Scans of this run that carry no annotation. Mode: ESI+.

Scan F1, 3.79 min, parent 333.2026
<333.2014, 100>
<331.1978, 27>
<317.2139, 13>
<331.2325, 13>
<313.1787, 11>
<264.1196, 11>
<263.9806, 9>
<183.0899, 9>
<272.1992, 9>
<177.1278, 9>

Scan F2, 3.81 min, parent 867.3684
<453.1642, 100>
<454.1683, 26>
<437.1931, 21>
<438.2030, 8>
<455.1682, 8>
<489.1970, 7>
<280.1772, 7>
<105.0671, 7>
<456.1724, 7>
<709.3845, 7>

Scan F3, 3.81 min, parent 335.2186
<335.2184, 100>
<333.2022, 62>
<304.6917, 8>
<268.0593, 7>
<135.1150, 7>
<131.0851, 7>
<294.1302, 7>
<310.9467, 6>
<301.1266, 6>
<314.1122, 6>

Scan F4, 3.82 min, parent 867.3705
<453.1664, 100>
<437.1950, 29>
<454.1718, 26>
<455.1724, 12>
<615.1428, 6>
<457.2705, 5>
<519.5135, 5>
<417.2333, 5>
<273.1419, 4>
<349.2426, 4>

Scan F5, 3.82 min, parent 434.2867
<416.2797, 100>
<414.2688, 31>
<417.2780, 27>
<107.0840, 16>
<126.0534, 15>
<305.9536, 13>
<400.2970, 12>
<149.1428, 12>
<179.0393, 12>
<314.2427, 12>

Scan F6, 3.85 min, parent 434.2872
<416.2773, 100>
<417.2816, 39>
<415.2672, 13>
<434.2830, 13>
<200.0892, 12>
<109.1022, 11>
<325.1815, 11>
<393.4828, 11>
<154.0814, 11>
<202.1645, 11>

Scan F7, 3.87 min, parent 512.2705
<512.2726, 100>
<510.2588, 41>
<357.1944, 6>
<364.1862, 5>
<216.9690, 5>
<492.3972, 5>
<495.2842, 5>
<211.1070, 4>
<417.6565, 4>
<107.0834, 4>

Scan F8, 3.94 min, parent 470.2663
<438.2409, 100>
<179.0250, 43>
<470.2615, 39>
<440.2437, 35>
<422.2260, 25>
<420.2286, 21>
<421.2304, 21>
<178.0934, 20>
<439.2406, 19>
<441.2423, 18>

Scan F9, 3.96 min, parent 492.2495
<492.2493, 100>
<440.2396, 4>
<458.2482, 4>
<422.2242, 3>
<455.3740, 3>
<437.3587, 2>
<457.2598, 2>
<490.2765, 2>
<439.2373, 2>
<193.1938, 2>

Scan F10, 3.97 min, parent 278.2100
<278.2087, 100>
<265.1156, 12>
<187.0354, 8>
<236.0435, 8>
<193.1273, 7>
<206.0893, 7>
<220.9307, 7>
<99.0458, 7>
<194.9898, 7>
<249.1816, 7>

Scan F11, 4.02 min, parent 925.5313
<492.2496, 100>
<922.0101, 45>
<494.2433, 33>
<923.0119, 24>
<493.2523, 21>
<456.2705, 12>
<490.2952, 7>
<495.2522, 6>
<342.9269, 6>
<416.2760, 5>

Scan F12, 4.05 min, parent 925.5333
<492.2472, 100>
<922.0067, 87>
<494.2471, 48>
<493.2509, 45>
<495.2513, 15>
<923.0099, 11>
<678.9847, 8>
<591.8073, 7>
<417.2874, 7>
<793.0652, 7>

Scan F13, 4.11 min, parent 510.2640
<510.2599, 100>
<508.2234, 6>
<474.2812, 4>
<475.2844, 2>
<422.2071, 1>
<498.2378, 1>
<386.2317, 1>
<508.7428, 1>
<438.2368, 1>
<161.0571, 1>

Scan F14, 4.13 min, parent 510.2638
<510.2593, 100>
<474.2819, 4>
<508.2325, 2>
<475.2827, 2>
<508.7475, 1>
<498.2502, 1>
<386.2282, 1>
<385.2508, 1>
<507.7572, 1>
<384.2514, 1>

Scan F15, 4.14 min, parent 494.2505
<492.2487, 100>
<494.2465, 43>
<459.2484, 5>
<491.2737, 3>
<423.2316, 3>
<117.0676, 2>
<441.2391, 2>
<442.2408, 2>
<440.2410, 2>
<178.0841, 2>

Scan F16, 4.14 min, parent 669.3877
<669.3812, 100>
<461.3218, 35>
<607.3825, 30>
<437.2146, 17>
<291.1588, 13>
<608.3786, 12>
<589.2242, 12>
<462.3329, 10>
<493.2818, 9>
<595.2570, 9>

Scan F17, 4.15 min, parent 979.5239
<492.2480, 100>
<510.2575, 69>
<512.2560, 43>
<493.2490, 36>
<494.2462, 31>
<511.2593, 25>
<474.2798, 9>
<513.2629, 8>
<490.2833, 7>
<495.2523, 6>

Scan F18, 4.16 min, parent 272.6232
<255.1033, 100>
<264.1182, 100>
<161.0585, 98>
<252.1353, 95>
<263.1513, 84>
<215.0808, 77>
<261.1322, 72>
<250.1105, 65>
<186.0939, 60>
<95.0840, 59>

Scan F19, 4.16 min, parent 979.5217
<492.2472, 100>
<510.2589, 68>
<494.2459, 33>
<512.2561, 32>
<493.2498, 27>
<511.2624, 18>
<513.2606, 9>
<488.2752, 8>
<474.2850, 7>
<495.2452, 7>

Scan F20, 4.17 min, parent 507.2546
<474.2818, 100>
<475.2833, 25>
<492.2474, 18>
<386.2300, 17>
<499.2349, 8>
<438.2337, 7>
<237.0699, 7>
<384.2503, 7>
<454.2000, 7>
<162.0611, 6>

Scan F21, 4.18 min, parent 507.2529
<474.2821, 100>
<475.2874, 26>
<464.2499, 19>
<386.2306, 17>
<507.2494, 17>
<422.2039, 16>
<438.2385, 11>
<418.2238, 8>
<492.2477, 8>
<161.0599, 8>

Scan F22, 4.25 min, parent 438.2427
<418.2959, 100>
<419.2993, 73>
<420.3072, 15>
<421.3020, 10>
<438.2393, 10>
<388.2782, 9>
<342.1871, 8>
<273.2363, 8>
<232.1045, 8>
<169.0428, 6>

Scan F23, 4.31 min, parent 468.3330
<437.3082, 100>
<436.3020, 97>
<418.2936, 90>
<400.2874, 80>
<280.1593, 62>
<468.3308, 61>
<438.2496, 59>
<460.7412, 59>
<169.0811, 46>
<420.2218, 46>

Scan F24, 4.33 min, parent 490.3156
<490.3116, 100>
<488.2782, 37>
<400.2815, 12>
<438.2429, 11>
<346.2337, 9>
<456.2406, 9>
<473.3156, 8>
<347.2463, 7>
<424.1799, 7>
<439.2468, 6>

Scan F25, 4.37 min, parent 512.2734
<512.2709, 100>
<510.2557, 73>
<494.2397, 10>
<494.2737, 9>
<493.2819, 9>
<495.2739, 9>
<510.3447, 9>
<437.2277, 7>
<466.1844, 7>
<129.0215, 7>

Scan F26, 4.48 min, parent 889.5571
<456.2713, 100>
<457.2754, 12>
<456.3400, 10>
<887.4824, 10>
<167.0301, 9>
<282.2150, 9>
<426.2578, 8>
<458.2747, 7>
<255.1708, 7>
<298.2029, 7>

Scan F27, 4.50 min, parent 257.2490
<257.2469, 100>
<189.1653, 52>
<207.1711, 45>
<179.9651, 41>
<145.1215, 31>
<109.1007, 27>
<241.1192, 20>
<240.1558, 19>
<151.1085, 19>
<119.0842, 17>

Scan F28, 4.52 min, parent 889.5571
<456.2711, 100>
<457.2732, 29>
<282.2220, 10>
<167.0295, 7>
<436.8404, 5>
<458.2805, 5>
<258.1764, 5>
<426.2618, 5>
<887.4890, 5>
<798.0541, 4>

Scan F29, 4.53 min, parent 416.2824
<416.2805, 100>
<413.2654, 13>
<414.2641, 9>
<400.2990, 9>
<320.2220, 8>
<352.2733, 7>
<313.2151, 7>
<397.1705, 7>
<386.2673, 7>
<184.0983, 7>

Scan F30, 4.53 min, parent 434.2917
<416.2794, 100>
<417.2823, 36>
<386.2666, 11>
<418.2819, 9>
<387.2634, 5>
<184.0979, 4>
<200.0930, 4>
<157.1037, 4>
<368.2725, 4>
<107.0867, 4>

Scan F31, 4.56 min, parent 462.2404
<462.2383, 100>
<412.8489, 3>
<402.8605, 3>
<424.1552, 3>
<284.0950, 3>
<166.0904, 2>
<446.2925, 2>
<270.8857, 2>
<314.2052, 2>
<404.2714, 2>

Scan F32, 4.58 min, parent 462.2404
<462.2386, 100>
<370.2410, 3>
<363.0563, 3>
<323.0762, 3>
<185.0209, 3>
<362.8592, 3>
<244.1372, 3>
<403.8632, 3>
<363.6859, 3>
<177.1200, 3>

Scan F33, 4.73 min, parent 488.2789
<488.2802, 100>
<342.1422, 10>
<440.2487, 10>
<238.9308, 9>
<341.1162, 8>
<421.2434, 8>
<354.8062, 8>
<422.2444, 8>
<293.2080, 8>
<425.1971, 8>

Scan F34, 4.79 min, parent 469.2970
<346.2343, 100>
<347.2378, 14>
<454.2891, 2>
<469.2947, 2>
<455.2896, 1>
<109.0660, 1>
<466.5453, 1>
<55.9779, 1>
<444.6966, 1>
<366.3695, 1>

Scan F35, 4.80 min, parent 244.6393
<229.1260, 100>
<236.1357, 84>
<149.0689, 72>
<97.9929, 69>
<171.0186, 61>
<133.0694, 60>
<166.1135, 60>
<121.1038, 57>
<150.0690, 57>
<182.1019, 56>

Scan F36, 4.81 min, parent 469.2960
<346.2358, 100>
<347.2385, 10>
<469.2979, 2>
<245.1354, 2>
<214.0409, 1>

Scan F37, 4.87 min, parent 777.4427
<777.4384, 100>
<775.4258, 68>
<652.3513, 49>
<648.3230, 45>
<650.3383, 27>
<651.3410, 25>
<682.7947, 22>
<649.3235, 18>
<301.1828, 15>
<687.2990, 15>

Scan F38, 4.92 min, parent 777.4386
<775.4273, 100>
<777.4362, 89>
<652.3488, 30>
<648.3193, 24>
<650.3468, 24>
<649.3279, 12>
<495.3233, 8>
<662.3372, 8>
<218.1307, 7>
<244.0923, 7>

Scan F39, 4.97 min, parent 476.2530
<476.2543, 100>
<473.3058, 6>
<291.1583, 4>
<425.3111, 3>
<443.3153, 3>
<474.3134, 2>
<410.1679, 1>
<369.1340, 1>
<224.9056, 1>
<312.2998, 1>

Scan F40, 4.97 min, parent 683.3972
<683.3961, 100>
<537.3408, 25>
<621.3964, 22>
<622.3992, 14>
<475.3419, 11>
<507.2903, 7>
<451.2348, 6>
<538.3395, 6>
<623.3957, 5>
<639.4097, 5>

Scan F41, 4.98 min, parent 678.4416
<621.3992, 100>
<625.3929, 92>
<479.3359, 77>
<626.3967, 59>
<461.3212, 48>
<537.3386, 45>
<475.3361, 44>
<451.2313, 32>
<279.2288, 27>
<525.3023, 24>

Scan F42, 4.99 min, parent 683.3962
<683.3961, 100>
<621.3965, 11>
<537.3395, 8>
<475.3372, 6>
<639.4067, 4>
<451.2314, 4>
<507.2928, 3>
<622.3970, 3>
<538.3436, 2>
<421.2943, 2>

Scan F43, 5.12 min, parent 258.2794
<258.2806, 100>
<207.1738, 6>
<189.1632, 5>
<256.3025, 4>
<256.2635, 4>
<109.0991, 4>
<239.1543, 2>
<151.1141, 2>
<123.1193, 2>
<219.1084, 2>

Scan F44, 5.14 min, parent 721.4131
<721.4158, 100>
<659.4203, 17>
<575.3594, 16>
<513.3578, 12>
<704.4089, 11>
<660.4083, 11>
<677.4273, 11>
<445.9711, 9>
<521.3098, 9>
<483.2565, 9>

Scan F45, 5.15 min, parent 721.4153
<721.4084, 100>
<575.3568, 22>
<659.4125, 19>
<531.3616, 13>
<660.4089, 11>
<677.4153, 10>
<576.3504, 9>
<513.3685, 9>
<319.1934, 8>
<573.3326, 8>

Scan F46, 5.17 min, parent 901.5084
<901.5037, 100>
<604.5272, 5>
<480.3587, 5>
<842.9407, 5>
<563.3984, 5>
<383.1461, 4>
<774.7842, 4>
<147.1177, 4>
<363.1139, 4>
<434.2872, 4>

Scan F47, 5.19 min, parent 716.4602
<663.4083, 100>
<659.4081, 79>
<575.3565, 71>
<660.4071, 71>
<703.4000, 65>
<513.3570, 54>
<664.4095, 41>
<163.1119, 31>
<437.2525, 29>
<454.3061, 28>

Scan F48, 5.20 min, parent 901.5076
<901.5056, 100>
<874.5117, 2>
<804.1594, 2>
<696.8552, 1>
<721.4016, 1>
<535.3241, 1>
<762.7317, 1>
<854.2659, 1>
<407.2097, 1>
<832.4439, 1>

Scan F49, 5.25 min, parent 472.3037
<472.3063, 100>
<440.2778, 42>
<214.0455, 41>
<470.2491, 40>
<176.0735, 35>
<212.0605, 35>
<189.1712, 34>
<376.6931, 33>
<189.0453, 32>
<427.2384, 31>

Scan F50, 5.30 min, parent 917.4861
<577.4532, 100>
<285.2457, 79>
<789.9901, 61>
<682.4243, 58>
<363.1215, 54>
<191.1384, 53>
<424.7051, 51>
<703.3983, 51>
<435.3160, 50>
<594.2352, 50>

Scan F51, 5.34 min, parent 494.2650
<494.2650, 100>
<492.2428, 33>
<285.2440, 14>
<459.2360, 13>
<491.2399, 13>
<415.0682, 9>
<348.6873, 8>
<457.2288, 8>
<426.2157, 8>
<199.2125, 7>

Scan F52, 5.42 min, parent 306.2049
<306.2045, 100>
<304.2927, 11>
<201.0786, 9>
<163.1451, 8>
<274.1115, 8>
<147.0816, 8>
<172.1004, 8>
<173.1015, 8>
<271.1648, 7>
<279.1344, 7>

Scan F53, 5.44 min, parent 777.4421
<777.4399, 100>
<650.3382, 30>
<651.3437, 14>
<775.4208, 11>
<652.3457, 7>
<301.1715, 6>
<634.7752, 6>
<636.1895, 5>
<246.1627, 5>
<480.8038, 5>

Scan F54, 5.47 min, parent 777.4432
<777.4376, 100>
<650.3411, 37>
<651.3415, 18>
<652.3476, 6>
<387.2296, 6>
<553.2846, 5>
<664.3504, 5>
<284.0992, 5>
<663.3877, 5>
<292.1473, 5>

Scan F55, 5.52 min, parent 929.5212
<476.2530, 100>
<478.2516, 34>
<477.2549, 28>
<479.2569, 9>
<888.3087, 3>
<240.9652, 3>
<861.4866, 2>
<475.7137, 2>
<480.2475, 2>
<583.2491, 2>

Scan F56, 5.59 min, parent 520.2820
<520.2753, 100>
<236.1340, 11>
<388.2051, 10>
<249.1615, 9>
<254.1005, 9>
<137.0775, 9>
<318.2276, 9>
<407.2616, 9>
<275.1426, 8>
<397.9200, 8>

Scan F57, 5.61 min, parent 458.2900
<458.2891, 100>
<425.2474, 16>
<424.2433, 16>
<422.2464, 11>
<423.2498, 8>
<455.2742, 7>
<405.2292, 7>
<456.1762, 6>
<456.2671, 6>
<181.0386, 5>

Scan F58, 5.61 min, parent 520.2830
<520.2786, 100>
<267.1267, 10>
<476.2115, 8>
<283.1803, 7>
<371.1913, 7>
<426.9050, 7>
<436.7487, 6>
<497.2570, 6>
<367.1851, 6>
<457.2022, 6>

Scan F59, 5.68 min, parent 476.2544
<476.2567, 100>
<474.2633, 30>
<344.2668, 22>
<312.2943, 21>
<362.2686, 20>
<473.2819, 14>
<324.8998, 12>
<395.1905, 12>
<433.1065, 12>
<271.2433, 11>

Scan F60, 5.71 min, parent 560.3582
<560.3550, 100>
<473.3071, 7>
<321.1948, 6>
<472.2976, 6>
<135.0887, 5>
<357.1559, 5>
<453.8479, 5>
<274.9582, 5>
<304.2385, 5>
<263.0583, 5>

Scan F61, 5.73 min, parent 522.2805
<520.2789, 100>
<522.2787, 47>
<473.8228, 11>
<164.0712, 10>
<313.2929, 10>
<388.1431, 9>
<504.2696, 9>
<505.2664, 9>
<479.2821, 9>
<489.1968, 9>

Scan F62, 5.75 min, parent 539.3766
<502.3109, 100>
<537.2944, 58>
<536.2888, 55>
<466.2615, 44>
<503.3096, 39>
<537.3273, 37>
<537.7615, 36>
<237.0846, 34>
<204.1254, 34>
<150.0934, 33>

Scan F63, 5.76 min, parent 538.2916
<538.2897, 100>
<536.2901, 16>
<503.3412, 11>
<502.3193, 10>
<535.2920, 9>
<123.0825, 8>
<506.3434, 7>
<397.2704, 7>
<302.0358, 7>
<466.2662, 7>

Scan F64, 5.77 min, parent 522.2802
<520.2800, 100>
<522.2752, 57>
<335.1533, 11>
<375.7018, 10>
<505.8618, 9>
<250.2153, 8>
<325.8257, 8>
<451.2794, 8>
<485.7636, 8>
<519.3387, 8>

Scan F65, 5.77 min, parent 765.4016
<697.4120, 100>
<698.4164, 42>
<765.3982, 35>
<635.4155, 19>
<699.4139, 19>
<489.3538, 10>
<719.3915, 9>
<636.4105, 8>
<661.3575, 7>
<551.3499, 7>

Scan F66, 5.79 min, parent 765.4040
<697.4112, 100>
<698.4168, 33>
<765.4003, 18>
<635.4162, 15>
<699.4227, 14>
<551.3585, 6>
<723.3241, 5>
<653.4187, 5>
<319.1913, 5>
<465.2415, 4>

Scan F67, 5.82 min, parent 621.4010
<621.3978, 100>
<181.0858, 16>
<387.2908, 13>
<135.0799, 10>
<105.0688, 9>
<145.0996, 9>
<147.1172, 8>
<289.2162, 7>
<413.3439, 7>
<185.1300, 7>

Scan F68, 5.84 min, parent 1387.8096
<713.3854, 100>
<491.2648, 62>
<551.2878, 52>
<697.4127, 39>
<714.3883, 33>
<1387.8042, 29>
<715.3835, 26>
<943.5828, 25>
<698.4170, 22>
<483.1895, 16>

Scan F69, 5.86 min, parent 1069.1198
<697.4120, 100>
<698.4127, 49>
<765.3981, 22>
<699.4246, 15>
<766.4046, 7>
<701.3855, 5>
<943.5797, 5>
<944.5823, 4>
<700.4173, 4>
<391.1883, 4>

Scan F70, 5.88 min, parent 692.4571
<639.4101, 100>
<640.4120, 35>
<635.4120, 23>
<551.3553, 14>
<489.3577, 9>
<641.4153, 9>
<653.4196, 8>
<475.3448, 7>
<197.1146, 6>
<465.2441, 5>

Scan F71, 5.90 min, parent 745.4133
<745.4137, 100>
<632.3278, 27>
<521.2749, 9>
<633.3326, 9>
<742.4116, 9>
<743.4282, 9>
<313.2702, 8>
<603.1474, 8>
<314.2958, 6>
<634.3260, 6>

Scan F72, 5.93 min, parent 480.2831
<480.2837, 100>
<265.1826, 9>
<398.3079, 7>
<244.1856, 7>
<177.1621, 7>
<167.0750, 6>
<344.9540, 6>
<478.2596, 6>
<389.2199, 6>
<327.2077, 6>

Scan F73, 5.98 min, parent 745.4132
<745.4148, 100>
<632.3300, 25>
<633.3362, 8>
<268.0967, 5>
<618.3080, 4>
<535.2753, 3>
<619.3237, 3>
<634.3313, 2>
<286.1046, 2>
<274.1416, 1>

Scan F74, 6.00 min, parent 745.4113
<745.4136, 100>
<632.3301, 28>
<633.3342, 8>
<618.3135, 2>
<619.3129, 2>
<274.1410, 2>
<535.2807, 1>
<268.0966, 1>
<286.1109, 1>
<399.1945, 1>

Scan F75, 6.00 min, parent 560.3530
<560.3558, 100>
<454.2935, 25>
<346.2343, 25>
<542.3433, 14>
<347.2431, 8>
<400.2858, 7>
<424.1643, 7>
<145.0536, 7>
<455.2916, 6>
<348.2411, 6>

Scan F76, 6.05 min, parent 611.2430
<611.2465, 100>
<551.2270, 33>
<579.2598, 10>
<594.5190, 9>
<489.7282, 8>
<419.2502, 8>
<447.2953, 8>
<458.7881, 8>
<608.8568, 8>
<319.1840, 8>

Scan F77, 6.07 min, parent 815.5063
<815.5132, 100>
<243.1190, 17>
<651.9146, 14>
<182.9806, 13>
<602.4135, 13>
<812.5562, 13>
<365.2408, 12>
<747.8683, 11>
<269.9668, 11>
<364.9594, 11>

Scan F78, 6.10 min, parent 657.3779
<657.3826, 100>
<429.1751, 11>
<469.2767, 10>
<285.2457, 7>
<655.3048, 7>
<171.1013, 6>
<654.1917, 6>
<470.2947, 6>
<640.2621, 5>
<327.2239, 5>

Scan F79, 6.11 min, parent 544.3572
<544.3613, 100>
<514.3477, 25>
<521.3635, 10>
<498.4878, 9>
<349.1998, 9>
<433.9478, 9>
<480.4597, 9>
<528.3417, 8>
<138.0547, 8>
<186.0395, 8>

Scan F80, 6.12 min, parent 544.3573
<544.3605, 100>
<514.3470, 9>
<292.1243, 9>
<515.3501, 7>
<529.3675, 6>
<507.5055, 6>
<483.1232, 6>
<542.3209, 6>
<284.2123, 5>
<305.1794, 5>

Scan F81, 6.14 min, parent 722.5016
<722.5109, 100>
<705.4775, 45>
<538.2930, 38>
<314.2863, 37>
<361.1903, 37>
<135.0832, 36>
<291.2384, 35>
<105.0675, 34>
<233.2291, 32>
<177.1164, 31>

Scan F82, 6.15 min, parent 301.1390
<301.1390, 100>
<258.2774, 10>
<256.9944, 8>
<207.0313, 6>
<221.1539, 6>
<294.1245, 5>
<299.1472, 5>
<197.9665, 5>
<263.2288, 5>
<216.9198, 5>

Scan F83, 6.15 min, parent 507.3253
<507.3276, 100>
<435.2320, 7>
<490.3521, 7>
<385.0915, 6>
<213.1678, 6>
<365.6542, 6>
<259.1293, 6>
<188.1073, 6>
<370.2069, 5>
<504.2386, 5>

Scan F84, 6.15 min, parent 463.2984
<463.3008, 100>
<392.2260, 12>
<243.0594, 11>
<391.1959, 11>
<309.2977, 11>
<329.2383, 11>
<252.9439, 11>
<111.0437, 10>
<408.9254, 10>
<405.2123, 10>

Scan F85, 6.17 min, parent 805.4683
<805.4681, 100>
<286.1039, 47>
<415.2582, 22>
<287.1070, 18>
<413.1932, 14>
<260.0780, 11>
<803.3311, 11>
<646.4526, 11>
<498.4205, 11>
<744.0347, 11>

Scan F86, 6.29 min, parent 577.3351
<577.3350, 100>
<515.3334, 16>
<403.2079, 10>
<333.1651, 9>
<517.3116, 7>
<343.1884, 6>
<361.2635, 5>
<133.0895, 5>
<516.3679, 5>
<516.3345, 4>

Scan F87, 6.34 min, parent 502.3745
<485.3479, 100>
<500.3303, 72>
<502.3721, 61>
<359.2081, 41>
<486.3492, 34>
<291.2326, 21>
<360.2119, 17>
<247.2020, 11>
<133.0857, 11>
<177.1130, 10>

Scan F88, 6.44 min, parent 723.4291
<723.4278, 100>
<661.4236, 19>
<577.3694, 12>
<515.3667, 8>
<516.3718, 7>
<679.4421, 5>
<666.4277, 5>
<707.4164, 5>
<375.2473, 5>
<680.4324, 5>

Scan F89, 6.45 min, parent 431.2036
<431.2033, 100>
<205.1272, 15>
<163.0718, 6>
<273.9178, 6>
<380.1663, 6>
<373.1928, 6>
<223.1066, 6>
<363.0848, 6>
<421.2286, 5>
<262.0536, 5>

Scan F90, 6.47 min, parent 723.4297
<723.4263, 100>
<515.3709, 19>
<661.4314, 18>
<705.4085, 12>
<375.2414, 11>
<465.2426, 9>
<662.4323, 9>
<679.4384, 9>
<577.3678, 8>
<521.3135, 8>

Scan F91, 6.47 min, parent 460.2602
<460.2619, 100>
<315.1797, 48>
<441.3240, 33>
<442.3206, 23>
<458.3512, 22>
<127.0387, 20>
<292.9958, 20>
<337.1584, 19>
<189.0514, 18>
<377.1927, 17>

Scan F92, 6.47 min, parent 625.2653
<625.2653, 100>
<553.2440, 22>
<551.2272, 18>
<552.2247, 16>
<452.2282, 9>
<555.2512, 8>
<479.2052, 8>
<553.6163, 8>
<581.2699, 7>
<495.2277, 7>

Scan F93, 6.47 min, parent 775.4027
<775.4056, 100>
<285.2457, 20>
<593.4451, 18>
<648.3102, 18>
<594.4467, 13>
<383.2451, 10>
<772.4731, 10>
<95.0866, 9>
<771.4794, 9>
<773.5001, 9>

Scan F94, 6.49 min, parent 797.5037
<797.5036, 100>
<469.2755, 20>
<795.4888, 19>
<567.2661, 10>
<470.2828, 9>
<569.3016, 9>
<783.7968, 7>
<783.3873, 6>
<407.7377, 6>
<569.4337, 6>

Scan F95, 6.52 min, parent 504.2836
<504.2842, 100>
<485.3458, 55>
<381.1862, 37>
<502.3684, 36>
<359.2062, 33>
<360.2122, 23>
<486.3506, 23>
<287.1512, 17>
<469.2972, 17>
<133.0876, 16>

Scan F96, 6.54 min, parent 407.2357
<407.2366, 100>
<388.2028, 36>
<388.6994, 26>
<293.1295, 19>
<285.2382, 11>
<367.1801, 11>
<385.1880, 10>
<389.2112, 10>
<397.1991, 10>
<211.0682, 10>

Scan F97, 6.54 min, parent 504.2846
<504.2834, 100>
<485.3472, 61>
<359.2018, 16>
<502.3691, 15>
<486.3525, 14>
<291.2386, 13>
<142.0691, 13>
<171.0644, 12>
<502.2916, 12>
<177.1106, 11>

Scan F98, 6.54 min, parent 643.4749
<643.4738, 100>
<640.4062, 21>
<641.4034, 21>
<285.2392, 18>
<479.3777, 14>
<480.3729, 14>
<328.9332, 11>
<135.0083, 11>
<624.2791, 11>
<529.3901, 10>

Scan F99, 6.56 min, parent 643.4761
<643.4762, 100>
<285.2398, 31>
<479.3703, 30>
<640.4050, 24>
<335.2672, 11>
<623.4106, 11>
<624.4067, 10>
<481.3665, 10>
<545.3305, 9>
<639.4153, 9>

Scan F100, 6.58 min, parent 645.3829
<645.3821, 100>
<643.4770, 61>
<479.3806, 28>
<480.3745, 22>
<269.1740, 13>
<313.2675, 12>
<617.3848, 12>
<643.3871, 12>
<286.2511, 11>
<285.2446, 11>

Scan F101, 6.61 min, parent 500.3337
<500.3360, 100>
<374.2699, 21>
<485.3429, 17>
<359.2053, 11>
<375.2661, 9>
<486.3584, 7>
<479.3659, 6>
<497.2215, 6>
<133.0894, 4>
<435.2649, 4>

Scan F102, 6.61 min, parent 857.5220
<857.5218, 100>
<813.4942, 33>
<811.4816, 30>
<134.0968, 29>
<457.2303, 19>
<812.4814, 18>
<855.4627, 13>
<673.3276, 13>
<475.3387, 12>
<753.5168, 12>

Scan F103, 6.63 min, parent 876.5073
<876.5098, 100>
<681.3447, 39>
<791.4517, 35>
<682.3389, 26>
<766.3928, 23>
<615.4006, 14>
<793.4677, 12>
<707.3488, 12>
<745.4493, 12>
<792.4643, 11>

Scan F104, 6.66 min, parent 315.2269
<315.2249, 100>
<313.2716, 16>
<313.2434, 15>
<313.2042, 13>
<189.0200, 9>
<278.1852, 9>
<264.1706, 9>
<274.0627, 8>
<230.9544, 8>
<120.9861, 7>

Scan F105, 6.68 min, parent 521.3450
<521.3444, 100>
<315.2546, 11>
<167.0539, 10>
<95.0923, 9>
<408.9123, 9>
<519.3242, 9>
<321.9950, 9>
<422.1432, 9>
<200.0983, 8>
<340.1623, 8>

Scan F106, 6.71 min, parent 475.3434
<475.3410, 100>
<473.3471, 13>
<413.3412, 12>
<181.0841, 12>
<259.2050, 10>
<395.3331, 10>
<457.3275, 9>
<440.3274, 8>
<137.0954, 7>
<262.2234, 7>

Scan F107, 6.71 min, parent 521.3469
<521.3427, 100>
<519.2803, 10>
<519.3546, 9>
<518.2729, 9>
<519.8312, 8>
<239.1743, 8>
<218.0653, 7>
<261.0332, 7>
<347.2067, 7>
<177.1668, 7>

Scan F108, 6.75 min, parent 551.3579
<551.3556, 100>
<489.3535, 12>
<507.3614, 5>
<421.2922, 3>
<490.3569, 3>
<319.1870, 3>
<508.3926, 3>
<403.2859, 2>
<508.3568, 2>
<549.3467, 2>

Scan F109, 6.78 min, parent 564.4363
<564.4352, 100>
<562.3234, 6>
<547.4022, 6>
<421.2415, 4>
<479.2382, 4>
<561.3998, 4>
<230.0595, 3>
<546.4257, 3>
<287.1552, 3>
<338.1354, 3>

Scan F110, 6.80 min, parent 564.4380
<564.4319, 100>
<562.3232, 7>
<532.4117, 3>
<520.4084, 3>
<519.4021, 2>
<317.2167, 2>
<562.4071, 2>
<336.2528, 2>
<561.3459, 2>
<423.2820, 2>

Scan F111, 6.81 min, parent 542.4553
<525.4233, 100>
<542.4518, 57>
<268.2269, 54>
<526.4245, 34>
<493.4031, 21>
<296.2529, 19>
<494.3994, 17>
<210.1492, 15>
<331.1951, 12>
<129.1024, 11>

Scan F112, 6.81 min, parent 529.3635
<529.3607, 100>
<497.3350, 21>
<499.3436, 11>
<500.3492, 11>
<465.3078, 10>
<220.0943, 9>
<498.3500, 8>
<277.1159, 8>
<467.3244, 8>
<451.3198, 5>

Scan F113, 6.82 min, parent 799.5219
<799.5141, 100>
<469.2775, 24>
<795.4741, 17>
<285.2458, 11>
<620.4828, 10>
<357.2639, 9>
<796.4854, 9>
<797.4988, 9>
<603.4445, 8>
<796.5653, 8>

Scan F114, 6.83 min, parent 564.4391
<564.4331, 100>
<562.3169, 10>
<532.4065, 5>
<546.4161, 5>
<166.1590, 4>
<203.2159, 4>
<547.4284, 4>
<527.5563, 4>
<215.0833, 4>
<344.2119, 4>

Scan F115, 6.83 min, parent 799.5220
<799.5123, 100>
<469.2766, 13>
<571.3159, 8>
<117.0717, 7>
<795.4894, 7>
<329.2409, 7>
<313.2780, 6>
<529.3721, 6>
<229.0817, 6>
<578.8812, 6>

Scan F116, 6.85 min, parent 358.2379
<358.2337, 100>
<243.1276, 9>
<313.2637, 9>
<163.1469, 9>
<237.1313, 8>
<153.0223, 8>
<163.1113, 8>
<304.0329, 8>
<215.0661, 8>
<340.3221, 8>

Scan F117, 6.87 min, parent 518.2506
<516.2477, 100>
<518.2467, 61>
<499.3734, 12>
<448.7200, 11>
<359.2023, 10>
<500.3612, 9>
<199.0964, 9>
<408.7431, 9>
<191.1460, 9>
<447.2167, 9>

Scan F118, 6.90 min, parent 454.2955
<454.2931, 100>
<452.2762, 33>
<346.2351, 15>
<148.0739, 12>
<436.2755, 9>
<365.8253, 8>
<439.3482, 8>
<315.1801, 8>
<232.1310, 7>
<271.0397, 7>

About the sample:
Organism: Cyanobacteria
Mass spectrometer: maXis
Preparation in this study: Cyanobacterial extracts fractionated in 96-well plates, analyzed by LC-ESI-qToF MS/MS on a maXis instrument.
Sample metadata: method: LC-ESI-qToF MS/MS, maXis
Study: Cyanobacteria
